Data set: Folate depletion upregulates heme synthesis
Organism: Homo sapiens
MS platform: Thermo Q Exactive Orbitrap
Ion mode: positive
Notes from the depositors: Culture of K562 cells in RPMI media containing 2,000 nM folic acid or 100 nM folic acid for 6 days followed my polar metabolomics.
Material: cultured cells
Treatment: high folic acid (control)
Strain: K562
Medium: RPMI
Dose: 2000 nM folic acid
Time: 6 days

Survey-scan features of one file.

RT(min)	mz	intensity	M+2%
6.79	191.103	1.8e6	-
6.83	198.040	2.0e6	-
6.86	157.061	4.7e6	-
6.86	292.049	2.0e6	-
6.90	289.056	4.4e6	-
6.90	334.113	3.4e6	-
6.93	406.135	2.4e6	-
6.93	208.082	2.1e6	-
6.93	194.049	1.8e6	-
6.97	173.056	2.6e6	-
6.97	290.135	1.7e6	-
7.01	118.086	4.6e7	-
7.01	72.081	1.0e7	-
7.01	124.100	2.8e6	-
7.01	195.038	1.8e6	-
7.04	127.050	2.2e6	-
7.08	129.066	4.0e6	-
7.08	214.083	1.8e6	7
7.19	177.051	4.9e6	-
7.19	122.085	4.2e6	-
7.19	145.025	3.4e6	-
7.22	116.066	4.4e6	-
7.22	116.067	3.9e6	-
7.26	116.071	6.3e8	-
7.26	70.065	1.5e7	-
7.26	261.108	7.7e6	-
7.26	122.085	6.6e6	-
7.26	117.068	2.1e6	-
7.30	116.075	4.1e6	-
7.30	241.155	3.5e6	-
7.30	116.074	2.7e6	-
7.44	247.093	1.2e7	1
7.44	235.039	3.8e6	4
7.48	118.086	3.9e6	-
7.51	182.082	5.3e7	-
7.51	165.055	1.7e7	-
7.51	136.076	1.4e7	-
7.51	123.044	6.6e6	-
7.51	206.103	4.5e6	-
7.51	119.049	3.7e6	-
7.51	147.044	3.7e6	-
7.51	192.109	3.4e6	-
7.58	175.072	7.9e6	-
7.58	171.077	1.7e6	-
7.66	189.087	6.2e6	-
7.66	122.081	2.3e6	-
7.69	162.113	9.8e6	-
7.69	257.027	2.9e6	-
7.73	89.035	4.2e6	-
7.80	146.118	1.8e6	-
7.80	366.133	1.8e6	-
7.91	89.035	7.4e7	-
7.91	177.062	6.2e6	-
7.91	200.103	2.5e6	-
7.95	385.129	2.7e6	3
7.98	261.108	2.8e7	1
7.98	175.072	3.5e6	-
7.98	249.108	3.1e6	-
8.02	89.035	2.0e7	-
8.09	188.035	3.0e6	-
8.09	199.024	2.1e6	-
8.16	166.054	5.2e7	5
8.16	172.067	1.2e7	-
8.16	149.027	7.6e6	5
8.16	225.048	2.4e6	-
8.20	203.067	1.8e7	-
8.20	185.056	7.8e6	-
8.20	214.071	2.2e6	-
8.20	137.035	2.2e6	-
8.20	204.087	1.8e6	-
8.23	167.045	2.6e6	-
8.27	178.071	1.2e7	-
8.27	247.057	1.1e7	-
8.27	159.027	8.0e6	-
8.30	314.054	3.8e6	-
8.30	300.071	1.7e6	-
8.34	303.049	3.0e6	-
8.38	331.077	2.3e7	3
8.48	212.095	2.2e7	4
8.48	147.040	1.3e7	-
8.48	212.056	9.6e6	-
8.48	219.098	8.9e6	-
8.48	298.094	8.2e6	-
8.48	334.077	7.6e6	4
8.48	238.056	4.2e6	-
8.48	369.114	3.1e6	-
8.48	204.051	2.6e6	-
8.48	276.196	2.5e6	-
8.48	297.098	1.9e6	-
8.52	245.066	3.0e6	-
8.52	258.045	2.6e6	-
8.55	274.092	3.1e6	21
8.55	338.050	3.0e6	-
8.55	711.070	2.8e6	-
8.55	340.047	2.5e6	-
8.55	444.057	1.8e6	-
8.59	198.098	2.5e7	-
8.59	180.087	9.5e6	-
8.59	275.088	5.9e6	-
8.59	145.050	3.3e6	-
8.59	713.067	3.3e6	86
8.59	85.029	2.8e6	-
8.59	216.050	2.6e6	-
8.59	159.040	2.2e6	-
8.59	446.054	2.0e6	-
8.59	127.039	2.0e6	-
8.63	162.076	2.0e6	-
8.63	342.120	1.9e6	-
8.63	114.055	1.8e6	-
8.66	120.066	3.4e7	-
8.66	203.053	2.1e7	-
8.66	380.112	1.1e7	-
8.66	102.055	6.1e6	-
8.66	104.107	3.8e6	-
8.66	349.118	2.3e6	-
8.70	156.077	6.7e7	-
8.70	441.163	2.0e7	2
8.70	132.066	1.7e7	-
8.70	110.071	8.6e6	-
8.70	74.060	3.9e6	-
8.70	118.086	3.8e6	-
8.70	402.133	2.8e6	-
8.73	132.077	1.1e7	-
8.73	258.124	8.3e6	-
8.73	336.087	4.6e6	-
8.77	280.092	1.6e7	-
8.77	537.196	5.8e6	-
8.77	125.000	4.4e6	-
8.77	258.217	1.9e6	-
8.80	515.214	4.8e7	4
8.80	258.092	5.1e6	-
8.80	257.999	3.3e6	-
8.80	258.088	2.6e6	-
8.80	258.137	1.8e6	-
8.84	258.110	1.9e9	1
8.84	104.107	2.0e7	-
8.84	284.106	7.0e6	-
8.84	262.102	6.0e6	-
8.84	259.108	6.0e6	-
8.84	362.084	5.6e6	-
8.84	184.074	5.4e6	-
8.84	86.060	3.2e6	-
8.84	283.110	2.1e6	-
8.88	132.066	7.4e7	-
8.88	132.077	3.3e7	-
8.88	446.159	4.2e6	-
8.88	258.133	2.5e6	-
8.91	187.035	3.7e6	-
8.91	90.055	1.8e6	-
8.95	129.066	1.5e8	1
8.95	83.060	3.9e6	-
8.98	230.096	2.7e6	-
9.02	104.107	5.6e6	-
9.02	348.070	5.2e6	-
9.02	203.053	1.8e6	-
9.05	170.058	7.1e6	-
9.05	320.091	3.1e6	-
9.13	664.117	4.4e7	6
9.13	332.562	4.0e7	-
9.13	146.093	2.3e7	-
9.13	123.055	1.3e7	-
9.13	542.069	6.4e6	-
9.13	136.062	2.1e6	-
9.13	428.037	2.0e6	-
9.13	524.059	2.0e6	-
9.16	147.077	5.1e8	-
9.20	130.056	3.5e6	-
9.23	130.050	5.5e8	1
9.23	84.045	3.3e7	-
9.23	101.071	1.1e7	-
9.23	148.074	4.4e6	-
9.23	147.071	4.4e6	-
9.23	147.072	3.9e6	-
9.23	149.081	3.2e6	-
9.23	131.047	2.1e6	-
9.23	171.077	1.9e6	-
9.23	102.055	1.8e6	-
9.27	169.059	4.8e6	-
9.27	147.083	3.1e6	-
9.27	130.055	3.1e6	-
9.34	126.022	2.0e6	-
9.38	133.061	2.9e7	-
9.38	118.086	3.1e6	-
9.38	87.055	3.0e6	-
9.38	116.034	2.1e6	-
9.41	361.183	1.8e6	-
9.45	90.055	7.5e6	-
9.45	86.060	6.8e6	-
9.52	308.091	5.2e8	4
9.52	104.071	3.3e7	-
9.52	330.073	1.2e7	4
9.52	87.044	8.9e6	-
9.52	179.049	8.6e6	4
9.52	615.175	5.7e6	9
9.52	233.059	3.6e6	3
9.52	76.022	1.9e6	-
9.55	308.110	3.2e6	-
9.55	478.113	3.1e6	-
9.63	399.145	1.9e7	4
9.63	491.158	4.2e6	-
